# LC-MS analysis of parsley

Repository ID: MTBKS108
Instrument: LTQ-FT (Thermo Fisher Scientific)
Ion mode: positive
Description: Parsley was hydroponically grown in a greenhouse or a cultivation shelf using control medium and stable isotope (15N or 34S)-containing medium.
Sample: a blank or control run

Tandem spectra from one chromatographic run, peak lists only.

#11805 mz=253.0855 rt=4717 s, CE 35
big peaks, 30-100%: 151.048 | mid-size peaks, 5-30%: 129.053, 147.163, 152.077, 186.215, 198.002, 213.046, 225.134, 226.101, 235.131, 236.096, 238.139 | small peaks, 0-5%: 179.088, 208.152

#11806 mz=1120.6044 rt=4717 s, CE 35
big peaks, 30-100%: 1054.902, 1102.504, 1111.532 | mid-size peaks, 5-30%: 766.318, 852.187, 990.091, 1080.459, 1084.250, 1103.207

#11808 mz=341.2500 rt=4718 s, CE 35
big peaks, 30-100%: 323.272 | mid-size peaks, 5-30%: 247.311 | small peaks, 0-5%: 108.993, 120.983, 135.074, 147.032, 149.121, 217.105, 305.218

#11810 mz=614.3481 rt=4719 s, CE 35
big peaks, 30-100%: 595.598, 596.361 | mid-size peaks, 5-30%: 269.193, 357.298, 396.736, 439.179, 442.540, 468.483, 472.319, 554.527, 555.454, 567.802, 572.572, 606.244

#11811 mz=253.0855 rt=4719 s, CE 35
big peaks, 30-100%: 150.937 | mid-size peaks, 5-30%: 129.032, 152.090, 178.928, 197.141, 213.179, 225.156, 226.197, 235.196, 236.208, 238.038, 239.092, 251.004 | small peaks, 0-5%: 198.157

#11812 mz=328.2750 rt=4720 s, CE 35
big peaks, 30-100%: 310.288 | mid-size peaks, 5-30%: 250.272, 282.340, 286.952, 300.353, 309.342 | small peaks, 0-5%: 143.041, 156.094, 200.174, 214.256, 249.297, 268.042, 311.197, 319.326

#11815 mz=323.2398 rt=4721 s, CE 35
big peaks, 30-100%: 305.232 | mid-size peaks, 5-30%: 121.075, 135.081, 171.011, 183.032, 199.137, 235.055, 245.293, 247.252, 265.026, 268.276, 282.020, 287.281, 308.186

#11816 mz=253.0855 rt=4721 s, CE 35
big peaks, 30-100%: 150.963 | mid-size peaks, 5-30%: 152.015, 197.253, 225.071, 226.120, 235.192, 236.199, 238.169 | small peaks, 0-5%: 103.015, 165.067, 178.866, 211.046, 213.075, 239.140

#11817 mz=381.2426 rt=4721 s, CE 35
big peaks, 30-100%: 365.302 | mid-size peaks, 5-30%: 341.945 | small peaks, 0-5%: 253.215, 294.996, 311.004, 321.097, 323.322, 325.236, 337.388, 339.230, 352.755, 363.270, 374.012

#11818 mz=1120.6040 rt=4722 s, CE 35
big peaks, 30-100%: 790.335, 896.596, 922.144, 924.741, 970.086, 980.807, 990.032, 1102.618 | mid-size peaks, 5-30%: 524.167, 634.489, 809.824, 818.383, 890.212, 1074.797

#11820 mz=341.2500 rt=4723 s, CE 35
big peaks, 30-100%: 325.310 | small peaks, 0-5%: 307.225

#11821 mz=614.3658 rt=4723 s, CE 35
big peaks, 30-100%: 469.406, 595.707, 596.542, 605.671 | mid-size peaks, 5-30%: 267.312, 384.869, 525.562, 532.494, 559.961, 572.782, 577.522, 597.441, 606.372, 611.566

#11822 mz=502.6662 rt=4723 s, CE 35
big peaks, 30-100%: 484.294, 485.224 | mid-size peaks, 5-30%: 249.303, 257.118, 307.349, 413.452, 420.494, 429.290, 435.112, 441.318, 448.919, 456.091, 458.173, 479.133

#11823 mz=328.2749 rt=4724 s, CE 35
big peaks, 30-100%: 310.282 | mid-size peaks, 5-30%: 282.253, 309.385, 311.254 | small peaks, 0-5%: 143.010, 155.050, 156.061, 213.072, 252.153, 268.268, 292.192, 297.286, 300.297, 306.142

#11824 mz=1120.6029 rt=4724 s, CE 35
big peaks, 30-100%: 686.293, 990.205, 1047.826, 1062.738, 1101.120 | mid-size peaks, 5-30%: 922.048, 1077.733, 1084.262

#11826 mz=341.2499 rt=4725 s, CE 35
big peaks, 30-100%: 325.314 | small peaks, 0-5%: 307.304

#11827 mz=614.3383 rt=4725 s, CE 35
big peaks, 30-100%: 394.376, 395.393, 398.395, 491.340, 511.482, 514.676, 529.640, 540.036, 555.143, 565.454, 567.726, 577.906, 595.584, 596.447

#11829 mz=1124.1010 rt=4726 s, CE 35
big peaks, 30-100%: 892.388, 928.231, 991.369, 1065.904, 1066.753, 1115.812 | mid-size peaks, 5-30%: 679.470, 741.559, 839.506, 890.187, 1017.494, 1053.500, 1079.299, 1124.103

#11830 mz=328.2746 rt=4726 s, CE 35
big peaks, 30-100%: 310.285 | mid-size peaks, 5-30%: 129.029, 228.119, 249.196, 250.231, 282.274, 286.824, 300.234, 309.339 | small peaks, 0-5%: 97.087, 155.166, 200.078, 214.176, 268.184

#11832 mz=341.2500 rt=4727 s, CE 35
big peaks, 30-100%: 325.309 | small peaks, 0-5%: 307.295

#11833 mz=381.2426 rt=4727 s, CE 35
big peaks, 30-100%: 363.285 | small peaks, 0-5%: 335.084

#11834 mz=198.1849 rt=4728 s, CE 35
big peaks, 30-100%: 69.023, 81.045, 83.022, 93.012, 94.985, 96.937, 106.967, 110.930, 121.111 | mid-size peaks, 5-30%: 72.037, 79.028, 99.993, 114.051, 128.103

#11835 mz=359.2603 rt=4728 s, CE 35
big peaks, 30-100%: 341.128 | mid-size peaks, 5-30%: 247.286, 251.294 | small peaks, 0-5%: 265.313, 296.270, 323.044

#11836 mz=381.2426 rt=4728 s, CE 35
big peaks, 30-100%: 365.216 | mid-size peaks, 5-30%: 325.205, 341.840, 347.389 | small peaks, 0-5%: 263.169, 264.918, 267.126, 295.264, 311.182, 323.287, 337.102, 359.442

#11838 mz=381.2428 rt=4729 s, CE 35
big peaks, 30-100%: 363.257

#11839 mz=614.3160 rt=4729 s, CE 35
big peaks, 30-100%: 568.337, 576.313, 592.383, 595.502, 596.393, 597.406 | mid-size peaks, 5-30%: 326.734, 335.273, 399.379, 481.421, 540.202, 556.235, 578.779, 605.756

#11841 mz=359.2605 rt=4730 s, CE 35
big peaks, 30-100%: 341.308 | mid-size peaks, 5-30%: 251.211, 265.262, 296.345, 323.320 | small peaks, 0-5%: 313.175, 314.344

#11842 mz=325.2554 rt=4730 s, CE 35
big peaks, 30-100%: 268.087, 269.236, 307.356 | mid-size peaks, 5-30%: 247.227, 306.701 | small peaks, 0-5%: 109.041, 123.071, 134.887, 151.033, 157.059, 171.031, 251.243, 289.145, 297.167

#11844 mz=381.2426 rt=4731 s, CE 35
big peaks, 30-100%: 363.250 | small peaks, 0-5%: 321.190

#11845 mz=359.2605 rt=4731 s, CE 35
big peaks, 30-100%: 341.336 | mid-size peaks, 5-30%: 251.195, 265.259, 323.148 | small peaks, 0-5%: 202.204, 299.199, 312.892, 342.362
